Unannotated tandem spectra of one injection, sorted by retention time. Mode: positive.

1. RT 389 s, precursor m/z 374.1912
Mass: 84.0951 86.0963 91.0502 168.0805 170.0986 176.9158 180.0845 185.1375 203.0843 210.0744 210.0961 211.9958 215.1174 227.1385 228.1240 229.9883 241.1241 249.0757 271.1048 333.0980 347.1741 355.7145
RelativeIntensity: 28 42 29 100 33 27 29 28 55 27 61 27 49 75 81 27 27 33 73 34 29 30

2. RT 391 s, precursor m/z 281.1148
Mass: 86.9662 91.0531 102.9493 107.9528 120.0769 121.0285 132.0729 135.9453 149.0225 159.1229 162.9676 166.1210 175.0576 196.0011 197.0199 201.0392 219.0588 233.1097 236.0909 238.0522 279.0929 279.1258
RelativeIntensity: 8 11 8 9 9 22 9 34 100 9 13 9 8 28 9 13 22 8 12 12 90 12

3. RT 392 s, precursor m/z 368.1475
Mass: 94.0648 96.0813 106.0650 121.0771 129.0643 130.1081 144.0807 145.0769 151.0881 160.0428 161.0443 174.0627 184.0082 219.0853 250.1423 252.1049 277.0912 279.1148 279.1335 294.1279 307.1124 324.1348
RelativeIntensity: 41 22 29 39 21 23 43 28 32 67 23 53 22 41 25 22 23 22 23 22 42 100

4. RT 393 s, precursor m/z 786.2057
Mass: 97.0275 136.0621 258.1037 341.1111 348.0700 348.0945 348.1446 349.0733 359.1360 361.1851 382.0542 396.1092 439.0788 439.1092 439.1424 440.1016 440.1403 457.1119 594.5538 639.5972 772.1722 781.9813
RelativeIntensity: 8 31 6 8 100 6 5 17 15 6 5 7 12 47 6 19 5 7 6 5 5 5

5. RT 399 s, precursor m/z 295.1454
Mass: 84.0446 91.0550 103.0548 120.0806 120.1032 121.0853 130.0506 131.0507 149.0627 166.0863 167.0716 167.0899 168.0787 186.0908 187.0921 232.0970 233.0961 278.1033 278.1250
RelativeIntensity: 24 4 21 100 3 7 6 4 3 53 3 7 2 10 3 18 3 14 2

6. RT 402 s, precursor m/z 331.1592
Mass: 118.0641 120.0786 130.0449 131.0693 147.0794 157.0767 158.0831 162.1001 176.9952 185.0706 186.0780 187.0841 206.0644 219.1361 230.9597 238.9421 249.1434 271.2259 274.0975 294.1515 312.1703 316.1310
RelativeIntensity: 12 11 19 27 20 33 22 14 10 100 64 16 12 10 10 17 10 13 11 10 11 22

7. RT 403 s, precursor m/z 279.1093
Mass: 118.9447 129.0702 132.9944 133.0175 135.9483 136.9537 147.0943 148.9886 149.0246 150.0267 153.0745 154.0793 158.9736 163.9754 167.0437 173.0517 176.9860 178.9976 183.0353 199.9982 203.0089 220.0586
RelativeIntensity: 9 9 17 14 25 15 10 11 100 29 10 9 21 9 10 20 36 28 15 15 11 17

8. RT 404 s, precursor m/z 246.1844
Mass: 84.0853 85.0286 85.0750 86.0324 102.9617 120.0836 130.0470 141.0648 143.0865 144.1083 158.0579 160.9277 175.1143 179.1237 181.0362 182.0815 187.0966 188.1006 197.1252 207.1162 224.9253 229.0953
RelativeIntensity: 3 100 2 3 2 2 3 2 2 2 3 2 2 2 4 4 37 4 3 2 3 2

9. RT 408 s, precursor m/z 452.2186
Mass: 120.0836 121.0746 171.0898 204.0774 205.0909 206.0967 207.0954 213.0402 218.0941 232.1042 233.1079 234.1181 235.1275 250.1206 303.1139 344.1572 378.1712 379.1716 379.1821 379.2094 380.1875 417.2391
RelativeIntensity: 13 22 32 13 22 46 35 9 24 39 100 19 13 69 10 10 12 35 34 12 11 10

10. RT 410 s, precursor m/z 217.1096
Mass: 91.0589 100.9660 114.9849 115.0529 125.0148 130.9797 132.9946 134.9703 135.9467 136.9659 142.0647 144.0803 145.0286 146.0573 146.9912 148.9902 165.0022 169.1177 176.9829 177.9537 200.0786 201.1063
RelativeIntensity: 14 40 28 17 15 28 25 16 15 15 15 100 14 15 20 33 20 16 43 18 17 19

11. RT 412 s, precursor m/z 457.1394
Mass: 145.0720 172.0883 180.0124 184.0741 184.0956 187.1173 198.1060 212.0915 216.0777 236.0352 243.0862 243.1105 244.0827 306.1143 359.1313 360.1376 414.0954 414.1104 439.1000 439.1388 440.0921 440.1089
RelativeIntensity: 14 19 11 15 12 10 11 11 30 12 44 11 13 11 57 21 27 13 100 13 14 18

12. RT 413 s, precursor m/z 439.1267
Mass: 86.0947 109.0992 123.1153 127.0392 130.0627 175.0819 191.0664 222.0212 229.0909 238.0862 244.0543 259.1117 261.9012 309.1510 317.1695 352.1434 361.1340 388.6774 392.0930 399.1440 435.1795 439.1304
RelativeIntensity: 36 37 38 39 33 39 37 33 61 37 33 38 38 33 34 34 39 41 44 36 37 100

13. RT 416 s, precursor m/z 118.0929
Mass: 71.9171 75.0321 92.0682 102.0643 105.0380 106.9434 113.9635 115.8358 115.8852
RelativeIntensity: 17 17 77 83 89 100 51 40 46

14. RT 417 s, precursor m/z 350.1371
Mass: 79.0548 86.0075 91.0531 106.0650 107.0689 114.0009 114.0368 118.0653 121.0098 146.0581 160.0421 164.0530 165.0645 174.0544 192.0481 193.0533 194.0465 211.0713 218.0252 289.0990 305.0943 333.0936
RelativeIntensity: 6 3 6 100 5 11 9 13 7 8 30 13 4 39 53 10 5 11 6 3 7 5

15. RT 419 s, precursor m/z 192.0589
Mass: 86.0109 87.0433 92.0271 104.0503 107.0493 107.0518 108.0449 114.0027 118.0458 120.9104 121.0687 121.9613 130.0528 133.0632 133.0776 135.0440 135.0592 137.0591 140.0648 150.9729 151.9337 175.1062
RelativeIntensity: 12 15 10 29 43 44 13 14 12 9 11 12 18 27 10 100 13 14 14 14 16 32

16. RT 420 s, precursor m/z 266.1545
Mass: 84.0451 84.0797 85.0280 85.0914 86.0293 105.0335 105.0442 105.0503 106.0634 107.0494 108.9569 132.0694 133.1041 150.1108 154.0871 157.0615 170.0826 202.1053 207.0681 208.0721 249.1579 253.1365
RelativeIntensity: 4 7 100 2 3 24 5 6 3 4 2 2 2 2 4 2 2 3 37 3 4 2

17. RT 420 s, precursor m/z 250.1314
Mass: 91.0531 91.0691 115.0562 117.0566 120.0467 121.0771 130.0505 131.0703 139.0773 141.0703 150.0526 150.0958 161.9625 170.0846 191.0706 193.0882 203.0605 204.0679 207.0960 217.1239 218.1107 231.1435
RelativeIntensity: 33 23 24 47 28 62 23 25 27 23 24 25 25 25 30 100 28 42 35 24 25 26

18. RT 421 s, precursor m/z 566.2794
Mass: 84.0447 92.0537 135.0544 137.0715 138.0756 175.0687 175.0840 175.0934 203.0881 246.0865 247.0722 248.1043 249.0815 250.1200 253.0999 253.1116 264.1022 265.1030 266.1131 266.1433 267.1195 564.2230
RelativeIntensity: 6 4 6 12 4 3 3 4 7 5 4 6 3 6 4 7 18 3 100 6 17 3

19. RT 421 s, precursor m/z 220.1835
Mass: 89.0383 104.0441 112.0919 118.9426 120.0417 122.0408 129.0625 131.0562 135.9431 137.9600 142.9602 146.9745 148.9880 149.0025 149.1053 151.9412 153.9556 161.0947 161.1103 162.9635 163.0412 200.0007
RelativeIntensity: 53 19 19 47 24 19 26 22 19 35 19 21 37 19 22 19 20 100 22 19 45 19

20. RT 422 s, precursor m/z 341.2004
Mass: 86.0577 110.0751 121.0759 122.0611 129.1034 130.0522 133.0599 147.0562 158.0434 163.0770 181.9891 193.0925 193.1350 211.0851 215.0267 232.1020 236.1039 272.0778 277.1599 283.0989 285.3132 296.2398
RelativeIntensity: 23 23 100 25 41 23 23 25 23 31 25 27 23 28 24 39 27 43 27 25 23 24

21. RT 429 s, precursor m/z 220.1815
Mass: 81.0695 84.9579 91.0528 106.0366 118.0474 119.0475 125.0097 130.9756 132.1010 136.0716 136.9536 137.0770 146.0665 161.0015 161.0983 162.0993 162.1165 162.8834 163.1042 176.9836 184.9896 214.0625
RelativeIntensity: 17 15 26 15 15 25 15 15 15 15 18 16 17 15 100 42 26 14 15 31 17 15

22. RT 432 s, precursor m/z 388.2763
Mass: 89.0599 98.0995 121.0693 121.0771 123.0593 130.0645 133.0819 145.0765 149.0268 177.1122 181.0939 191.0815 203.1063 210.0766 216.1190 259.0303 282.1467 283.1732 326.0614 333.1036 371.2189 371.2328
RelativeIntensity: 96 22 27 58 21 28 56 58 22 100 39 42 23 23 22 46 24 53 23 24 44 60

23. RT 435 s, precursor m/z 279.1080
Mass: 90.9472 118.9415 121.0282 136.9541 149.0251 149.0386 150.0261 158.9729 171.0350 176.9854 179.0002 180.9794 183.0346 194.9936 196.0066 201.0457 202.9950 205.0185 219.0548 222.1256 232.1033 256.9478
RelativeIntensity: 19 17 25 34 100 17 29 17 26 70 54 33 17 16 19 32 18 13 59 21 21 12

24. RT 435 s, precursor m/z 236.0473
Mass: 83.0595 86.0577 106.9923 111.0909 118.0873 125.0013 128.0627 129.0712 133.0582 134.0542 149.0548 158.9781 167.0655 175.0747 175.1123 176.0068 176.9858 204.8817 204.9693 208.9377 217.0991 223.1129
RelativeIntensity: 35 31 100 25 29 92 35 25 27 25 27 25 26 73 30 35 75 28 25 29 25 30

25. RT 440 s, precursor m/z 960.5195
Mass: 216.0965 258.1126 265.1031 267.1146 300.1516 314.1261 331.1258 343.2047 371.1920 414.2060 444.2089 444.2189 515.3206 541.2555 607.3428 637.5933 678.5910 701.3099 701.3553 762.9208 790.8288 947.6989
RelativeIntensity: 55 51 58 53 66 47 100 67 63 89 64 64 53 67 47 53 49 75 56 49 48 52

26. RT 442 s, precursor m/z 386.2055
Mass: 118.0624 120.0685 129.0625 130.0448 130.0563 147.0774 165.0677 183.0728 183.0863 192.0811 209.0973 211.0994 238.0877 239.0899 239.0939 239.1161 240.1135 242.0106 249.1044 323.1519 368.1606 384.1592
RelativeIntensity: 20 20 22 23 18 18 19 29 19 18 21 44 100 66 47 20 21 24 17 21 20 52

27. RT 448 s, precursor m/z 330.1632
Mass: 94.0648 96.0633 106.0610 108.0454 117.0599 118.0824 121.0392 123.0572 133.0546 135.0540 147.1156 149.0682 149.1015 152.0280 206.9752 214.0916 226.0985 234.0993 247.1491 273.0290 303.1086 314.0800
RelativeIntensity: 29 19 36 54 20 16 28 44 16 23 16 41 17 21 21 17 100 19 21 21 19 17

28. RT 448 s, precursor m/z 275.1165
Mass: 129.0695 132.1450 135.9431 135.9538 148.9926 149.0260 153.9708 157.0794 158.9730 162.9713 171.1003 171.8982 174.9903 176.9849 177.0025 185.0803 194.9979 200.9674 202.0842 222.0235 240.8959 262.1589
RelativeIntensity: 18 20 24 18 29 30 20 19 64 33 18 18 35 100 26 32 29 21 29 19 19 21

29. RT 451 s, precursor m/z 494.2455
Mass: 102.0937 116.0154 130.0481 133.1017 144.0128 162.0199 180.0777 194.9796 231.0969 262.1341 276.1007 285.8616 290.1560 339.8710 348.1481 365.1735 365.2149 419.2500 422.1556 431.1333 476.1968 492.2223
RelativeIntensity: 19 31 24 29 43 35 20 20 21 22 21 22 22 23 63 100 27 25 24 22 35 29

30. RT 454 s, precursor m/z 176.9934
Mass: 99.0434 101.9499 106.9988 110.0607 120.9087 125.0028 125.0217 132.1186 132.9910 136.9355 136.9910 137.0388 137.0609 142.0666 167.0496 170.0706
RelativeIntensity: 25 16 12 27 11 20 17 17 28 20 19 100 40 18 20 22
